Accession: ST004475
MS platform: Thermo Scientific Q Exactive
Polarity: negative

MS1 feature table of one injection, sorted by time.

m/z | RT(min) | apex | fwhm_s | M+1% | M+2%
115.004 | 10.12 | 6.5e4 | 58 | - | -
96.939 | 10.13 | 3.4e5 | 8 | - | -
141.070 | 10.14 | 1.9e5 | 7 | - | -
378.013 | 10.14 | 9.5e4 | 21 | - | -
165.041 | 10.14 | 4.0e4 | 186 | - | -
399.995 | 10.15 | 4.6e4 | 29 | - | -
156.999 | 10.17 | 8.1e4 | 18 | - | -
259.022 | 10.17 | 5.5e4 | 9 | - | -
96.939 | 10.18 | 3.2e5 | 4 | - | -
122.985 | 10.19 | 1.3e5 | 28 | - | -
240.977 | 10.19 | 5.6e4 | 10 | - | -
140.963 | 10.20 | 1.8e5 | 5 | - | -
136.863 | 10.20 | 3.0e4 | 6 | - | -
324.083 | 10.23 | 5.5e4 | 23 | - | -
191.106 | 10.23 | 4.0e4 | 18 | - | -
497.971 | 10.23 | 3.6e4 | 24 | - | -
402.995 | 10.24 | 1.7e5 | 13 | - | -
105.955 | 10.24 | 4.4e4 | 6 | - | -
362.039 | 10.24 | 4.1e4 | 31 | - | -
252.924 | 10.24 | 3.5e4 | 26 | - | -
97.000 | 10.25 | 2.8e5 | 3 | - | -
141.071 | 10.25 | 1.9e5 | 4 | - | -
191.104 | 10.25 | 5.2e4 | 18 | - | -
242.200 | 10.25 | 4.2e4 | 15 | - | -
168.113 | 10.25 | 3.1e4 | 23 | - | -
156.999 | 10.27 | 7.6e4 | 7 | - | -
96.960 | 10.30 | 3.4e5 | 13 | - | -
96.939 | 10.30 | 2.5e5 | 4 | - | -
190.935 | 10.30 | 4.0e4 | 23 | - | -
241.959 | 10.30 | 3.4e4 | 23 | - | -
132.086 | 10.31 | 5.9e4 | 34 | - | -
134.866 | 10.31 | 5.7e4 | 173 | - | -
97.000 | 10.32 | 2.4e5 | 4 | - | -
141.071 | 10.32 | 1.8e5 | 4 | - | -
136.863 | 10.32 | 3.8e4 | 9 | - | -
174.108 | 10.33 | 3.3e4 | 30 | - | -
78.937 | 10.38 | 7.1e4 | 5 | - | -
156.999 | 10.38 | 7.1e4 | 4 | - | -
140.964 | 10.39 | 8.4e4 | 4 | - | -
78.981 | 10.40 | 8.4e4 | 9 | - | -
96.939 | 10.44 | 2.1e5 | 21 | - | -
140.963 | 10.44 | 1.9e5 | 15 | - | -
156.999 | 10.44 | 7.7e4 | 13 | - | -
83.001 | 10.44 | 4.3e4 | 41 | - | -
136.863 | 10.44 | 3.8e4 | 4 | - | -
78.982 | 10.44 | 3.5e4 | 3 | - | -
652.171 | 10.45 | 4.6e4 | 6 | - | -
114.934 | 10.47 | 3.8e4 | 27 | - | -
194.906 | 10.48 | 2.6e5 | 50 | - | -
141.070 | 10.50 | 1.9e5 | 5 | - | -
97.001 | 10.53 | 1.6e5 | 3 | - | -
105.955 | 10.53 | 4.0e4 | 9 | - | -
236.953 | 10.53 | 3.3e4 | 29 | - | -
333.029 | 10.55 | 2.2e5 | 10 | 20 | -
668.068 | 10.55 | 6.9e4 | 9 | - | -
195.906 | 10.55 | 3.7e4 | 50 | - | -
334.026 | 10.56 | 1.1e5 | 10 | - | -
669.060 | 10.57 | 1.3e5 | 10 | 27 | 18
633.127 | 10.57 | 6.2e4 | 10 | 29 | -
667.065 | 10.58 | 3.0e5 | 10 | - | -
140.963 | 10.58 | 1.8e5 | 9 | - | -
179.056 | 10.58 | 3.7e4 | 43 | - | -
217.108 | 10.58 | 3.0e4 | 78 | - | -
179.038 | 10.59 | 2.1e5 | 17 | - | -
132.868 | 10.59 | 1.4e5 | 174 | - | -
709.122 | 10.59 | 3.4e4 | 9 | - | -
136.863 | 10.61 | 4.0e4 | 20 | - | -
134.865 | 10.62 | 8.4e4 | 174 | - | -
306.040 | 10.62 | 3.9e4 | 15 | - | -
306.067 | 10.62 | 3.3e4 | 14 | - | -
141.070 | 10.64 | 1.8e5 | 9 | - | -
97.000 | 10.64 | 1.4e5 | 9 | - | -
156.999 | 10.67 | 7.3e4 | 8 | - | -
481.977 | 10.71 | 7.1e4 | 17 | - | -
402.011 | 10.71 | 3.0e4 | 17 | - | -
97.000 | 10.72 | 1.3e5 | 8 | - | -
98.974 | 10.72 | 8.3e4 | 39 | - | -
105.955 | 10.72 | 4.3e4 | 11 | - | -
96.939 | 10.73 | 1.2e5 | 9 | - | -
78.937 | 10.73 | 4.2e4 | 17 | - | -
423.030 | 10.75 | 8.4e4 | 23 | - | -
140.963 | 10.76 | 1.6e5 | 3 | - | -
97.000 | 10.80 | 1.1e5 | 11 | - | -
181.135 | 10.81 | 3.6e4 | 194 | - | -
156.999 | 10.83 | 7.6e4 | 8 | - | -
83.001 | 10.88 | 4.2e4 | 16 | - | -
140.964 | 10.89 | 1.5e5 | 3 | - | -
141.071 | 10.90 | 1.9e5 | 19 | - | -
97.000 | 10.90 | 1.1e5 | 4 | - | -
156.999 | 10.92 | 7.8e4 | 8 | - | -
140.963 | 10.94 | 1.9e5 | 18 | - | -
104.021 | 10.97 | 6.0e4 | 177 | - | -
105.955 | 10.97 | 3.8e4 | 5 | - | -
141.071 | 10.98 | 1.9e5 | 7 | - | -
78.981 | 10.99 | 3.4e4 | 6 | - | -
521.983 | 11.00 | 5.3e4 | 29 | - | -
140.963 | 11.04 | 1.9e5 | 4 | - | -
96.939 | 11.04 | 9.8e4 | 5 | - | -
83.001 | 11.04 | 4.2e4 | 6 | - | -
179.038 | 11.05 | 2.2e5 | 24 | - | -
